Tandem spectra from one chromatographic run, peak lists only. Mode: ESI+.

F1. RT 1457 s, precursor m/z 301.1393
below 10%: 97.1049,198.1782,273.2377. 10-40%: 137.0670,189.1241,241.1834,245.0279,284.1418. above 40% of base peak: 240.2036,283.2275.

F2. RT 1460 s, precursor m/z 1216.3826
above 40% of base peak: 574.4641,623.4132,776.3306,882.4132,932.7498,1085.3029,1169.7488,1181.7719,1184.9602,1186.8759.

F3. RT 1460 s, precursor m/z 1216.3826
above 40% of base peak: 856.5228,862.2797,866.5447,899.7267,943.9930,982.0970,1093.9420,1102.7385,1197.8538,1198.8578.

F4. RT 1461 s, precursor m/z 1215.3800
10-40%: 857.5394,1140.8826,1163.4841. above 40% of base peak: 879.6447,880.6242,1063.8384,1155.1710,1164.6390,1166.0011,1197.3011.

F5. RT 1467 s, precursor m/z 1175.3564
below 10%: 905.2248. above 40% of base peak: 1127.0760.

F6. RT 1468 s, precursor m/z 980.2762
10-40%: 285.0096. above 40% of base peak: 149.0448,221.0843,225.0428,281.0511,299.0616,341.0175,355.0698,359.0286,415.0369.

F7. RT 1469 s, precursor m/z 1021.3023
10-40%: 328.9035,725.4847,960.5865. above 40% of base peak: 936.5221,959.6735,961.9073,962.7585,1002.6627,1003.7554,1012.6168.

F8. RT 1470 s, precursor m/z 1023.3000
10-40%: 791.4822,935.9961,937.9966,948.9666,965.8640,1014.5447. above 40% of base peak: 963.7480,964.6290,1005.0371,1005.9883.

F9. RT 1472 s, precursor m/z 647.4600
below 10%: 347.1541. 10-40%: 385.2393,591.4094. above 40% of base peak: 441.2959.

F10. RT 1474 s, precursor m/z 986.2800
above 40% of base peak: 281.0445,282.0261,283.0277,357.0300,431.0442,432.0527,433.0551,505.0557,507.0652,508.1674.

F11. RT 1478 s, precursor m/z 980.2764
10-40%: 285.0098. above 40% of base peak: 149.0448,221.0843,225.0430,281.0512,299.0618,341.0177,355.0700,359.0285,415.0374.

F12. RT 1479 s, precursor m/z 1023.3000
10-40%: 271.2958,595.1414,784.4694,954.3218,995.5845. above 40% of base peak: 840.6699,878.7175,962.4942,963.7030,1005.3434.

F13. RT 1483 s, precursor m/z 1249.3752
below 10%: 223.0627,225.0427,346.4136,585.0760,626.2933,908.4355,1013.7684. 10-40%: 238.0801,239.0757. above 40% of base peak: 237.0793.

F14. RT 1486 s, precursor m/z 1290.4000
10-40%: 781.7272,1202.4153,1236.8059,1254.8589. above 40% of base peak: 1021.6643,1230.1052,1232.1687,1256.5491,1272.2828,1272.9580.

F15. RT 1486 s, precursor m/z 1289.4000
10-40%: 1024.5973. above 40% of base peak: 927.8692,1022.8812,1059.1626,1120.9498,1204.4833,1235.7866,1251.1732,1271.1436,1271.9235.

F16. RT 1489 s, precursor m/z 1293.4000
above 40% of base peak: 853.7905,903.5690,1059.8590,1155.7091,1157.1631,1231.0364,1239.7440,1247.5634,1258.0131,1275.4469.

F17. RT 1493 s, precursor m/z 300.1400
10-40%: 114.0282,158.9071,186.1099,209.0986,240.1067,242.0549,265.0432,270.7629. above 40% of base peak: 282.1093,283.2687.

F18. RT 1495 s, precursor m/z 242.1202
below 10%: 158.0433,168.9613. 10-40%: 182.9712,224.1275,225.1242. above 40% of base peak: 181.9583.

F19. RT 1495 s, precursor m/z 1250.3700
below 10%: 905.2024,978.0626,979.3506,1190.0551,1232.8522. 10-40%: 1232.0986. above 40% of base peak: 1201.3025.

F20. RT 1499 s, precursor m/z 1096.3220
10-40%: 921.8534,963.9079,1037.5178,1049.8385. above 40% of base peak: 478.3155,879.4522,1035.8242,1075.7677,1077.5515,1078.8241.

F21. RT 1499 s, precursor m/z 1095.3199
10-40%: 750.5480,880.5152,907.8789,1010.6910,1062.8757. above 40% of base peak: 1032.6190,1034.8561,1035.9852,1075.8190,1077.7490.

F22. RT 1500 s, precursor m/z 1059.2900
above 40% of base peak: 149.0447,221.0842,225.0424,281.0511,283.0482,299.0615,301.0583,355.0693,356.0702,357.0674.

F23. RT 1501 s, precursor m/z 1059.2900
10-40%: 431.9903,505.0172,506.0037. above 40% of base peak: 280.9605,282.9804,354.9778,355.9769,356.9893,357.9608,430.9861.

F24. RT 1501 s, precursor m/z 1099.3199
10-40%: 657.5262,749.4401,984.7950,1040.0891,1055.8568,1056.5270,1082.0176. above 40% of base peak: 325.2950,1076.9656,1081.0913.

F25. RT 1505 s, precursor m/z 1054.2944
10-40%: 285.0098,415.0368. above 40% of base peak: 149.0449,221.0843,225.0429,281.0509,299.0615,341.0177,355.0699,359.0280.

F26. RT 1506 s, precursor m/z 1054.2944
below 10%: 299.1266,325.0595,415.1082,1037.1061. 10-40%: 267.0184,281.0499,341.0504,503.0391. above 40% of base peak: 355.0681,429.0466.

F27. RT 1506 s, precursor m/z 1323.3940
below 10%: 163.0611,223.0643,311.0969. 10-40%: 238.0800,239.0762. above 40% of base peak: 237.0792.

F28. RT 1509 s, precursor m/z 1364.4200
10-40%: 791.6780,986.7959,1193.7771,1264.1039,1303.7242. above 40% of base peak: 1077.6260,1129.1301,1320.0488,1345.9691,1346.8275.

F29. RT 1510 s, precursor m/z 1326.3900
below 10%: 1054.4769,1055.2988. 10-40%: 1276.4420. above 40% of base peak: 1277.2856.

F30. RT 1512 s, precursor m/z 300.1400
below 10%: 93.0360,106.0378,201.1716. 10-40%: 203.1967,226.1999,258.8809,259.9986,264.2928,283.8167. above 40% of base peak: 282.8081.

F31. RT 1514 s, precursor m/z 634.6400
below 10%: 284.2852. 10-40%: 252.2685,253.2721,266.2778,282.2792,283.2823,368.3888,616.6372. above 40% of base peak: 264.2687,265.2718.

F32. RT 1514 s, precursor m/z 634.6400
below 10%: 282.2367,283.2642,368.3708,603.6377. 10-40%: 266.2510,604.6323,615.7017. above 40% of base peak: 264.2511,265.2573,616.6290.

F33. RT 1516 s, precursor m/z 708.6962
below 10%: 411.3107,457.1904,648.4978,655.2383. 10-40%: 409.2138,673.4807. above 40% of base peak: 632.5482,650.5333,690.4304,691.5593.

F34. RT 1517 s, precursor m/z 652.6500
below 10%: 265.2723,268.2982,280.3001,284.2958,316.3197,354.3725. 10-40%: 282.3157,298.3105,309.2777. above 40% of base peak: 634.6499.

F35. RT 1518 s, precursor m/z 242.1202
below 10%: 184.0372,197.0613,200.1127,206.0897,223.1879. 10-40%: 183.0094,224.1372,225.2284. above 40% of base peak: 181.9040.

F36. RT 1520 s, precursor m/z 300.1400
10-40%: 95.1022,110.0368,114.0916,127.1701,204.1035,212.0945,242.2181,243.1685,272.1062. above 40% of base peak: 283.2894.

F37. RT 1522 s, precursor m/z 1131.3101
above 40% of base peak: 149.0448,221.0844,225.0428,281.0511,282.0516,299.0614,341.0175,355.0699,356.0705,359.0287.

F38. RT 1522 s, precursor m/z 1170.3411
above 40% of base peak: 497.9220,751.4699,833.5089,837.7342,908.8696,920.6224,959.6319,1112.7955,1138.9233,1152.9812.

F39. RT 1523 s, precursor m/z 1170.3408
10-40%: 930.7729,1041.2327,1067.2212,1112.0378,1153.6498. above 40% of base peak: 909.8878,1036.8759,1151.6740,1152.8915.

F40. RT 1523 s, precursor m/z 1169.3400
10-40%: 742.6818,854.5443,924.0494,1053.8754,1079.4686,1082.1394,1102.4877,1137.4814,1151.7003. above 40% of base peak: 1151.0045.

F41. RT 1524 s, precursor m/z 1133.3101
above 40% of base peak: 149.0447,221.0841,223.0807,225.0426,281.0514,299.0613,343.0156,355.0701,356.0694,357.0672.

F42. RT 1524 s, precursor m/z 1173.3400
10-40%: 778.6146,877.7109,1115.4297. above 40% of base peak: 731.6951,835.7583,920.6042,1085.2467,1095.8955,1120.7839,1154.9431.

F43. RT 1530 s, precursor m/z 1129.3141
10-40%: 239.0951. above 40% of base peak: 149.0450,221.0844,225.0427,281.0514,285.0100,299.0619,341.0184,355.0703,359.0284.

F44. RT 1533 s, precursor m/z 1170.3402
10-40%: 851.3588,919.5912,952.9070,1097.6677,1111.0376,1113.2264,1134.9449,1136.0216. above 40% of base peak: 1152.7913,1153.9839.

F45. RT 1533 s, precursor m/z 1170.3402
10-40%: 963.7144,979.6758,1054.8516,1096.3397,1124.4683,1134.5205,1135.7091. above 40% of base peak: 1110.3600,1151.6422,1152.6927.

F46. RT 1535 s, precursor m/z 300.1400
10-40%: 124.0903,167.9983,242.1134,242.7926,245.0752,264.2203,265.3162. above 40% of base peak: 240.1108,282.0833,283.1315.

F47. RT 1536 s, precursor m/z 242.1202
below 10%: 225.1674. 10-40%: 182.9447,224.0920. above 40% of base peak: 181.9313.

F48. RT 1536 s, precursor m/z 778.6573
below 10%: 227.0223. 10-40%: 209.0122,225.0052,255.0527,271.0482,654.6118. above 40% of base peak: 221.0484,237.0426,239.0589,253.0380.

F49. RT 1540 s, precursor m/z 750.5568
10-40%: 451.3637,479.2714,491.3331,561.4509,715.6109,732.5334,733.5121. above 40% of base peak: 453.2955,477.3184,575.3930.

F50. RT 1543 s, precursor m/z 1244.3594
10-40%: 837.6791,897.7213,919.8884,1082.0477,1183.7219,1185.0228,1201.4640,1207.7736. above 40% of base peak: 1226.9772,1227.9626.

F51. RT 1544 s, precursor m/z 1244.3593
below 10%: 901.8687,972.6176,1186.1447,1197.2222,1224.0042. 10-40%: 909.7365,1146.2249,1226.9707. above 40% of base peak: 1184.9532,1226.0773.

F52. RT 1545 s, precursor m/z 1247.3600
above 40% of base peak: 830.4318,896.8369,909.9575,915.9030,1186.9348,1191.9344,1206.8036,1214.7859,1228.9557,1229.8875.

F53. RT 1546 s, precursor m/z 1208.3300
above 40% of base peak: 147.1938,153.0915,181.0039,221.0809,303.0923,391.1310,451.6950,559.2446,932.2979,1193.2523.

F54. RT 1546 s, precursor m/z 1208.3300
above 40% of base peak: 281.0048,283.0457,355.0397,357.0822,429.0480,430.0847,431.0350,432.1275,433.0818,505.0976.

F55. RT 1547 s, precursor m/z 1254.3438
10-40%: 956.4449,1163.6407,1194.2501,1195.8962,1207.8210,1209.2764,1210.4984,1252.7639. above 40% of base peak: 1235.9075,1236.8459.

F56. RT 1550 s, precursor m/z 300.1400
10-40%: 100.1251,159.1770,165.1906,168.0258,199.9984,225.2144,264.1169. above 40% of base peak: 185.1486,282.1998,283.1533.

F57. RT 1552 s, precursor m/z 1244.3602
10-40%: 621.3190,897.5841,963.4913,994.2835,1155.9178. above 40% of base peak: 726.3866,898.6905,1186.1348,1227.9882,1228.9487.

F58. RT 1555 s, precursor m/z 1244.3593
below 10%: 997.1422,1029.1238,1112.9312,1160.9133,1184.8257,1187.1411,1230.5155. 10-40%: 897.7014. above 40% of base peak: 1227.0110,1228.0328.

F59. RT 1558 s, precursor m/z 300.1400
below 10%: 181.1772,210.2510,281.0712. 10-40%: 86.1007,187.1012,236.2719,239.0037,240.0960. above 40% of base peak: 282.2928,283.1293.

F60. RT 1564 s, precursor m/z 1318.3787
10-40%: 712.7947,1259.8744,1269.8851. above 40% of base peak: 947.7002,1027.0891,1264.1105,1283.1422,1301.2025.

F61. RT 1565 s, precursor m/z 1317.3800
10-40%: 1013.6263,1068.2518,1115.8173,1229.9297,1258.0585,1258.8027,1300.5811. above 40% of base peak: 1259.9260,1298.9202,1299.9255.

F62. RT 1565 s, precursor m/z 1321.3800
10-40%: 1023.2519,1188.7781,1191.1981,1217.1523,1222.6541,1258.1913,1263.9865,1266.1138,1304.1879. above 40% of base peak: 1302.8672.

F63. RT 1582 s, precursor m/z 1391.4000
10-40%: 461.5362,583.6473,1017.2650,1279.8242,1296.0514,1313.8751,1333.7518. above 40% of base peak: 1331.6182,1373.3240,1374.0717.

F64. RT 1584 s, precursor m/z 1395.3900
above 40% of base peak: 347.2876,899.6405,1119.9352,1134.9807,1232.9834,1317.1499,1350.3171,1351.7189,1360.2627,1377.9702.

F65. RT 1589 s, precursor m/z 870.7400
10-40%: 548.4469,549.4335,573.4311,574.4583,575.4526,576.4698,577.4700,597.4406,852.9098. above 40% of base peak: 853.6887.

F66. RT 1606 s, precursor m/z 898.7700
below 10%: 598.4800,602.4311,603.4918,863.7043. 10-40%: 599.4841,600.5042,601.4723,880.8344. above 40% of base peak: 881.6954.

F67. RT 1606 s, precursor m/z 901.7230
below 10%: 599.5188,622.4382. 10-40%: 619.5107,623.4585. above 40% of base peak: 621.5030,901.7245.

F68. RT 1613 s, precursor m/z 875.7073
below 10%: 573.4995,593.4456,598.4983,620.4834. 10-40%: 575.5338,621.4865. above 40% of base peak: 595.4745,597.4999,619.4875,875.7149.

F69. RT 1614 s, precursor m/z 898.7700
below 10%: 863.7750. 10-40%: 598.5507,599.5429,600.5390,601.5512,602.5560,603.5294,880.9255. above 40% of base peak: 881.7787.

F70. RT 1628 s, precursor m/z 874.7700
10-40%: 573.5080,601.5446,856.8718. above 40% of base peak: 574.5045,575.5430,576.5273,577.5091,602.5391,603.5370,857.7440.

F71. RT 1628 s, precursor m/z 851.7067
below 10%: 573.4647,575.5062,601.5133. 10-40%: 549.4838,569.4366. above 40% of base peak: 571.4359,595.4656,597.4620,623.4861,851.7079.

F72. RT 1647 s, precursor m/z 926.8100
10-40%: 578.4872,603.4847,604.4791,605.4534,626.4600,627.4572,652.4833,653.4855. above 40% of base peak: 908.7623,909.6965.

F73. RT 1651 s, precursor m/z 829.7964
below 10%: 95.0852,156.1000,200.1678,216.0824,272.2968,358.9846,515.0547. 10-40%: 225.2213. above 40% of base peak: 523.4728,570.5475.

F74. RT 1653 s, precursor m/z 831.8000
below 10%: 549.5330,575.5095,814.8101. 10-40%: 523.5069,524.5016,525.4833,570.5858. above 40% of base peak: 571.5948,572.5627.

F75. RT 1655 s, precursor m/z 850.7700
10-40%: 549.4250,575.4411,605.5393,833.6717. above 40% of base peak: 550.4466,551.4364,576.4890,577.4629,578.4578,579.4535.

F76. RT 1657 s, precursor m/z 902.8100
below 10%: 867.7262. 10-40%: 601.5184,605.4648,884.7530. above 40% of base peak: 602.5029,603.4714,604.4691,885.6976.

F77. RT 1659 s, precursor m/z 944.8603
10-40%: 601.5664,614.8030,615.7017,647.5510,662.4581,663.5538,909.1411,927.8037. above 40% of base peak: 926.8102,944.8547.

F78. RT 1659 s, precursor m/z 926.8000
10-40%: 577.4715,578.4608,599.4467,601.4424,603.4981,604.4960,629.4860,908.9712. above 40% of base peak: 627.4973,909.7515.

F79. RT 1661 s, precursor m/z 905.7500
below 10%: 599.4125,604.5101,605.4924,649.4548,887.7227. 10-40%: 601.4724,603.4894,621.4646. above 40% of base peak: 623.4464,625.4350.

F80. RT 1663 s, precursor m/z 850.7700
10-40%: 550.4807,551.4864,575.4934,578.4959,579.4744,833.7849. above 40% of base peak: 552.4849,553.4929,576.5204,577.4957.

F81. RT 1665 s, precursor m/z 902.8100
below 10%: 628.5528. 10-40%: 600.5151,601.5306,604.5172,605.5206,867.7548,884.7755. above 40% of base peak: 602.5237,603.5041,885.7460.

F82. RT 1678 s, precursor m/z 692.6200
10-40%: 369.3423,674.6248. above 40% of base peak: 370.3817,371.3547,675.6003.

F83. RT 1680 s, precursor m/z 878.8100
10-40%: 577.5206,603.5192,861.6984. above 40% of base peak: 578.4831,579.4371,604.5013,605.4599.

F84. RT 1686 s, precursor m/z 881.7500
below 10%: 579.4846,580.4948,581.4803,597.4720,601.4479,603.4859. 10-40%: 577.4619. above 40% of base peak: 599.4448,625.4541.

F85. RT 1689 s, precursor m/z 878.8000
below 10%: 576.5036. 10-40%: 577.5080,580.4754,581.5284,603.5149,861.7328. above 40% of base peak: 578.4924,579.4642,604.5039,605.4782.

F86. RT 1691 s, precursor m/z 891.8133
10-40%: 603.5117,874.7533. above 40% of base peak: 591.5109,592.5068,604.5271.

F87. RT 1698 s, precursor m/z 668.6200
below 10%: 651.6909. 10-40%: 369.3927. above 40% of base peak: 370.3635,371.3548.

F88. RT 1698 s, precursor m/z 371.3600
10-40%: 162.1072,243.2130. above 40% of base peak: 204.1617,216.1951,244.2047,258.2624,259.3221,260.2737,274.3064,288.3156.

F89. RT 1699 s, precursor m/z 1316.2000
below 10%: 307.1470,911.5775,1148.9719,1280.3060. 10-40%: 1203.2598,1268.8942,1270.0527. above 40% of base peak: 1184.0592,1298.0353,1298.9296.

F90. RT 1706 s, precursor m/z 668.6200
10-40%: 651.6600. above 40% of base peak: 370.3652,371.4328.

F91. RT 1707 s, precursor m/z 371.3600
above 40% of base peak: 162.1178,190.1883,234.2171,244.2144,245.2155,258.3032,259.3087,260.3136,261.2896,288.3102.

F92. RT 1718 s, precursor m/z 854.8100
below 10%: 95.0853,239.2366,240.2402. 10-40%: 551.5026,579.5339. above 40% of base peak: 552.5065,553.5098,580.5377,581.5410.

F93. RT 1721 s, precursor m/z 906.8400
10-40%: 577.4899,603.5332,608.5372,609.5406,633.5272,889.7767. above 40% of base peak: 604.5457,605.5513,606.5482,607.5178.

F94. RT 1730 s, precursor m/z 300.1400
10-40%: 124.8716,148.8540,152.1992,179.1641,199.0433,203.0758,212.1125. above 40% of base peak: 240.0065,282.2815,283.2646.

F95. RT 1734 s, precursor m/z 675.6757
below 10%: 147.1190. 10-40%: 135.1158,307.2512,369.3542,370.3538,371.3593,462.7324,507.7190. above 40% of base peak: 305.2448,306.2479.

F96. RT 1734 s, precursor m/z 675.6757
below 10%: 370.3940,371.4125,657.0357,657.6410. 10-40%: 658.5286. above 40% of base peak: 305.1983,306.1694,307.2506,369.2701.

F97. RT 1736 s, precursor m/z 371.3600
above 40% of base peak: 162.0772,216.1372,243.1991,244.1855,245.1956,258.2215,259.2169,260.2272,274.2292,288.2336.

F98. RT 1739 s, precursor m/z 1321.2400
10-40%: 1247.0746,1304.3796. above 40% of base peak: 761.6349,1189.2261,1261.1196,1274.8014,1290.2284,1291.9885,1302.7633,1303.6467.

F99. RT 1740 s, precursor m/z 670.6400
below 10%: 345.1057,610.3928,612.4549,652.5940,653.5938. 10-40%: 370.3408. above 40% of base peak: 303.2917.

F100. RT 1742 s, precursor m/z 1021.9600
10-40%: 371.2789,651.5757,691.5378,733.5790,738.7480. above 40% of base peak: 369.2856,370.2984,652.5497,653.6398,739.6911.

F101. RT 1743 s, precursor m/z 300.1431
10-40%: 159.1788,189.0929,204.2544,215.2437,240.1492,243.1850,244.2993,272.2974. above 40% of base peak: 282.1505,283.1336.

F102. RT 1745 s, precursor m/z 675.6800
below 10%: 370.3954,371.3288,657.7272,658.5990. 10-40%: 307.2103. above 40% of base peak: 305.2455,306.2390.

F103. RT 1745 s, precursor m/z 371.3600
below 10%: 135.1168,147.1167,148.1200,161.1323,162.1358,216.1827,244.2141,258.2298,260.2451. above 40% of base peak: 371.3581.

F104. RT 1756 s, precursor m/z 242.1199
below 10%: 196.1994. 10-40%: 183.0665,200.2166,224.2067,225.1403. above 40% of base peak: 182.0205.

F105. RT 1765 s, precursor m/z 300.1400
below 10%: 127.1194. 10-40%: 110.0053,152.1418,155.1002,210.2160,227.1660,240.2014,244.1873. above 40% of base peak: 282.0406,283.2413.

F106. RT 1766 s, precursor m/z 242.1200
below 10%: 183.0465,184.1609,200.2374,225.1688. 10-40%: 196.1575,224.2365. above 40% of base peak: 181.9864.

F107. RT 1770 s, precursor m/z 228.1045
10-40%: 182.1486,187.9078,192.1282,193.0751. above 40% of base peak: 168.0732,169.1686,170.0182,186.8900,210.0264,211.0298.

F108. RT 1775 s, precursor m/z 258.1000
10-40%: 146.9731,191.0486,197.9792,199.0911,200.0627,216.0481,223.1094,230.1217. above 40% of base peak: 240.0648,241.1945.

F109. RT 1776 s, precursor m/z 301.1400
10-40%: 97.0873,203.0874,240.2543,241.0925,259.2798,273.1260,284.2702. above 40% of base peak: 213.1850,245.1910,283.2390.

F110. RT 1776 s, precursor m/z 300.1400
below 10%: 272.2737. 10-40%: 144.9699,165.1489,168.0554,204.1107,241.2241,248.3128. above 40% of base peak: 239.9329,282.2608,283.1631.

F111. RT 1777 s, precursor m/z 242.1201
below 10%: 98.1125,184.1573,200.2505,225.1502. 10-40%: 169.0395,183.0040. above 40% of base peak: 181.9982.

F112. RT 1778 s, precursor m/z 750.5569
10-40%: 615.1172,663.2633,665.3340,690.4996,704.4911,715.4776,731.7490. above 40% of base peak: 692.3452,732.4875,733.4809.

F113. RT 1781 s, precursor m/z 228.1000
below 10%: 126.0917,187.9384,203.8651. 10-40%: 169.0537,205.1631,211.1215. above 40% of base peak: 167.9406,170.0417,187.0130,210.0567.

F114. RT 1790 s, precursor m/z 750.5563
10-40%: 652.6304,689.6746. above 40% of base peak: 614.3704,663.4150,690.4965,692.3211,715.5454,731.9410,732.5971,733.5435.

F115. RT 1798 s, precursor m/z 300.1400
10-40%: 100.0703,114.0253,199.1388,238.1789,258.2011,266.0701,272.2129. above 40% of base peak: 168.8429,282.1140,283.2594.

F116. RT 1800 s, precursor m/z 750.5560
10-40%: 502.0555,687.5239,690.3887,691.4762,714.5491,720.8278. above 40% of base peak: 663.4625,692.3849,732.5652,733.5692.

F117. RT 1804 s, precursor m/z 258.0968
below 10%: 175.1366,182.2140,213.0830,217.9430,221.1862. 10-40%: 198.1060,198.9627,223.1431. above 40% of base peak: 240.0016,241.0274.

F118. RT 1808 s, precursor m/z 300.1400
10-40%: 112.0344,168.0082,178.9319,212.0361,224.1288,240.1845,256.1984,265.1890,282.3088. above 40% of base peak: 283.1220.

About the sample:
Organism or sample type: Homo sapiens
Instrument: LTQ Velos ETD
Method: LC-MS/MS lipidomics positive mode
Material: blood plasma
Clinical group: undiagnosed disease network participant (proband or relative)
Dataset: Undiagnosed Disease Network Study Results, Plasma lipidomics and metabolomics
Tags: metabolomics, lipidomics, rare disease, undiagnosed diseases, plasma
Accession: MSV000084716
